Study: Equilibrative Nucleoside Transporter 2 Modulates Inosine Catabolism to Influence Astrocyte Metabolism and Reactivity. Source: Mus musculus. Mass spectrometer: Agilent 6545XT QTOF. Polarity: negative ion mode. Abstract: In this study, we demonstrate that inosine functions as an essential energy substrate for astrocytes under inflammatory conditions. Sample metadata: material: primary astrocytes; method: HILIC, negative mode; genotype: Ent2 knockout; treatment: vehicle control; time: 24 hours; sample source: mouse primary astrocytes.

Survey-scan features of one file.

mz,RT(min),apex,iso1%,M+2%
173.1,6.05,5.4e2,-,-
442.0,6.06,1.5e3,-,-
436.1,6.08,8.9e2,-,-
259.0,6.09,5.3e2,-,-
194.9,6.11,1.0e3,-,-
154.9,6.11,9.2e2,-,-
116.9,6.11,4.8e2,-,-
165.0,6.11,4.4e2,-,-
173.0,6.12,1.1e3,-,-
141.0,6.13,4.7e2,-,-
176.9,6.14,6.4e2,-,-
59.0,6.14,5.3e2,-,-
66.0,6.14,4.6e2,-,-
435.1,6.16,5.0e2,-,-
483.0,6.17,5.7e3,9,-
190.0,6.17,1.6e3,-,-
174.9,6.17,8.1e2,-,-
403.6,6.22,7.2e2,-,-
742.1,6.22,4.9e2,-,-
272.1,6.23,1.5e3,-,-
633.1,6.23,9.7e2,-,-
305.6,6.23,8.4e2,-,-
667.1,6.23,7.3e2,-,-
128.0,6.23,4.6e2,-,-
611.1,6.24,5.3e4,14,5
305.1,6.24,2.8e3,-,-
306.1,6.24,1.2e3,-,-
649.1,6.24,1.1e3,-,-
304.1,6.24,7.0e2,-,-
482.0,6.35,1.4e3,-,-
79.0,6.36,5.7e3,-,-
145.1,6.37,1.7e3,-,-
535.1,6.40,1.1e3,-,-
535.6,6.40,4.1e2,-,-
85.0,6.46,2.1e3,-,-
522.0,6.49,2.7e3,12,-
295.0,6.50,9.2e2,-,-
435.1,6.50,5.6e2,-,-
192.0,6.50,5.1e2,-,-
79.0,6.54,4.6e3,-,-
